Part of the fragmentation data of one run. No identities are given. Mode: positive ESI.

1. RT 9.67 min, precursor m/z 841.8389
BEGIN PEAKS
430.919   999
226.952   723
651.410   723
837.620   500
839.289   477
839.672   418
191.005   388
402.271   388
278.923   380
157.096   365
839.545   365
182.104   358
207.179   358
226.877   358
END PEAKS

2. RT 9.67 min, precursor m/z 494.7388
BEGIN PEAKS
226.951   999
362.920   709
242.285   609
158.965   581
288.922   503
424.877   425
220.934   418
145.106   361
342.199   347
426.746   347
430.701   347
433.095   340
408.899   319
223.934   305
END PEAKS

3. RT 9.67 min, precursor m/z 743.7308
BEGIN PEAKS
741.455   999
285.245   465
286.241   407
491.268   407
419.237   372
735.803   366
156.105   360
286.265   348
740.403   331
145.065   320
458.239   320
535.339   320
183.118   314
222.136   302
END PEAKS

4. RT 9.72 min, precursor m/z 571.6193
BEGIN PEAKS
235.086   999
301.217   978
165.088   958
216.928   917
287.160   917
288.913   856
499.752   856
141.087   815
331.157   815
362.844   774
416.838   774
500.277   774
318.231   754
439.144   754
END PEAKS

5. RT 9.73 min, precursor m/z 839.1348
BEGIN PEAKS
226.949   999
837.528   483
835.600   398
702.864   386
430.908   292
566.881   276
216.139   252
767.471   235
836.589   235
634.861   227
836.492   227
770.849   219
318.214   215
343.240   211
END PEAKS

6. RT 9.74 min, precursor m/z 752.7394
BEGIN PEAKS
537.336   999
563.352   667
709.376   405
538.340   342
711.373   311
226.949   307
564.359   298
710.383   240
216.140   221
749.476   211
218.142   177
749.971   154
217.140   136
750.512   123
END PEAKS

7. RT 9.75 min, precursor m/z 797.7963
BEGIN PEAKS
607.380   999
581.366   836
795.494   689
794.514   482
219.171   474
645.277   474
670.484   439
759.461   431
765.896   431
218.914   422
273.192   422
546.430   396
645.318   396
471.053   388
END PEAKS

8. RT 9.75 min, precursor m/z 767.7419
BEGIN PEAKS
765.512   999
226.950   364
763.487   275
537.298   220
158.962   183
764.490   177
470.284   148
430.916   142
566.889   127
362.929   125
605.478   121
309.132   109
273.182   107
661.150   107
END PEAKS

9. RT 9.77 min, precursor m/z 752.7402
BEGIN PEAKS
563.353   999
537.337   817
538.340   285
750.528   193
564.356   188
711.382   188
709.383   135
331.229   124
217.142   119
712.391   118
218.149   108
425.270   100
293.204   99
710.385   97
END PEAKS

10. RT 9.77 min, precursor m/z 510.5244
BEGIN PEAKS
508.579   999
247.987   135
390.672   132
499.341   130
489.340   127
373.209   120
371.151   115
372.168   107
481.846   107
508.379   107
372.897   105
444.872   105
473.236   102
128.963   100
END PEAKS

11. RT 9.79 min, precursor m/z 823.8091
BEGIN PEAKS
567.275   999
497.307   933
349.198   567
568.276   503
498.313   220
821.532   189
226.953   187
661.463   187
277.177   178
329.239   138
194.109   127
350.201   127
249.177   126
145.045   124
END PEAKS

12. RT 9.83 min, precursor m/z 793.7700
BEGIN PEAKS
791.522   999
791.567   234
790.506   205
149.101   199
608.378   199
728.793   179
789.505   158
226.952   152
543.437   152
542.325   149
707.464   149
216.065   143
245.053   143
335.297   143
END PEAKS

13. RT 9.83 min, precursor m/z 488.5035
BEGIN PEAKS
433.443   999
151.149   621
451.448   612
478.336   571
232.120   550
480.802   550
362.947   530
451.789   530
216.925   510
477.344   510
351.196   489
137.128   479
314.240   459
477.847   459
END PEAKS

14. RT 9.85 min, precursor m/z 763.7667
BEGIN PEAKS
489.245   999
519.292   357
490.248   210
335.256   181
469.276   172
520.299   150
535.286   80
625.470   67
305.215   64
317.206   59
231.173   58
243.082   57
285.240   54
336.260   52
END PEAKS

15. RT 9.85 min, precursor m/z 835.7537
BEGIN PEAKS
767.473   999
768.474   417
769.473   149
519.297   139
226.949   136
489.242   104
566.881   90
520.292   85
832.527   85
768.566   78
764.494   70
490.232   69
693.457   67
702.870   66
END PEAKS

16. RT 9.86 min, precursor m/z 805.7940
BEGIN PEAKS
413.268   999
682.427   711
185.040   647
497.305   647
622.478   588
469.282   582
679.400   564
470.265   488
313.277   482
681.420   459
541.304   453
331.186   447
414.274   435
589.444   406
END PEAKS

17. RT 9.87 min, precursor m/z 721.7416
BEGIN PEAKS
286.244   999
718.456   807
561.462   706
718.814   706
335.263   696
226.947   686
175.962   515
667.455   515
314.847   484
187.155   464
252.888   464
717.016   464
468.394   454
341.294   444
END PEAKS

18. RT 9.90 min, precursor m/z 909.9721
BEGIN PEAKS
226.953   999
767.483   407
522.603   392
907.537   371
430.920   356
498.906   341
634.883   341
315.113   306
294.945   286
907.620   266
436.027   256
779.244   246
370.282   231
191.090   226
END PEAKS

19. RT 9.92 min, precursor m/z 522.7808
BEGIN PEAKS
520.577   999
488.836   442
488.330   348
489.437   333
481.532   318
270.313   308
381.846   293
380.223   288
320.866   268
229.102   238
290.169   229
442.851   229
507.290   229
254.977   224
END PEAKS

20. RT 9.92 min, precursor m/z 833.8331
BEGIN PEAKS
767.470   999
489.243   336
768.477   249
769.478   213
831.526   200
226.949   164
765.534   151
763.497   136
764.506   120
594.337   96
815.522   95
490.248   90
816.532   89
498.895   87
END PEAKS

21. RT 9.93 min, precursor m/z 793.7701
BEGIN PEAKS
791.531   999
517.272   502
518.272   458
337.267   415
389.156   377
761.472   333
496.285   317
489.235   306
121.098   300
167.081   300
226.960   300
519.807   295
193.072   289
469.261   278
END PEAKS

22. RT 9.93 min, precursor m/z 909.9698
BEGIN PEAKS
522.589   999
489.239   832
226.949   708
767.469   687
430.913   645
770.852   645
906.594   645
807.535   635
906.517   635
768.458   624
294.941   604
362.922   604
421.001   562
823.286   520
END PEAKS

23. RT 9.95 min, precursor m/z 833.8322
BEGIN PEAKS
767.474   999
768.484   294
521.310   271
831.518   269
226.949   265
763.500   256
764.500   235
745.448   190
566.883   173
769.474   150
430.911   146
650.384   146
830.538   136
490.244   133
END PEAKS

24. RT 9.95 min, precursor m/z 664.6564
BEGIN PEAKS
475.298   999
661.452   846
449.287   698
226.950   552
311.293   355
523.954   355
388.325   337
276.171   331
484.781   325
450.293   319
348.272   306
176.068   300
662.958   294
512.935   288
END PEAKS

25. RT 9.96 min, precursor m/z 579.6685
BEGIN PEAKS
577.901   999
335.252   977
491.395   782
131.080   760
214.154   684
576.893   684
253.115   576
123.115   565
229.157   565
560.507   565
76.919   554
235.142   554
213.163   543
532.350   543
END PEAKS

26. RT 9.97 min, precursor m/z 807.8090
BEGIN PEAKS
497.307   999
373.109   657
569.327   572
301.088   520
789.510   450
498.314   433
185.041   416
385.181   368
315.105   320
377.266   277
790.522   267
640.408   234
413.267   190
457.206   181
END PEAKS

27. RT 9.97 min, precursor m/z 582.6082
BEGIN PEAKS
175.150   999
305.215   845
335.259   682
159.123   557
569.304   548
331.248   529
231.175   500
189.161   490
214.151   490
302.213   480
336.269   461
491.389   451
553.374   451
147.111   442
END PEAKS

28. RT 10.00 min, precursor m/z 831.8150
BEGIN PEAKS
767.465   999
785.479   956
703.427   811
786.487   564
813.510   553
497.301   483
763.496   462
226.949   424
569.323   408
535.282   403
498.314   376
575.291   371
764.478   333
768.474   306
END PEAKS

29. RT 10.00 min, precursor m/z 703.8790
BEGIN PEAKS
226.951   999
430.906   841
498.899   457
158.960   408
294.941   402
634.866   347
686.555   329
639.804   317
180.111   311
614.407   280
335.261   274
697.923   262
700.546   256
685.535   250
END PEAKS

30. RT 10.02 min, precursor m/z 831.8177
BEGIN PEAKS
785.479   999
786.483   433
497.308   313
743.472   258
813.507   242
703.436   229
814.518   193
829.514   185
704.433   172
569.328   170
315.103   156
498.312   155
767.469   151
787.483   144
END PEAKS

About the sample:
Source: Cyanobacteria
Mass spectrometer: maXis
Preparation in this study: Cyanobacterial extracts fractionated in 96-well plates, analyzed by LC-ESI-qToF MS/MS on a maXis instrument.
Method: LC-ESI-qToF MS/MS, maXis
Title: Cyanobacteria
Repository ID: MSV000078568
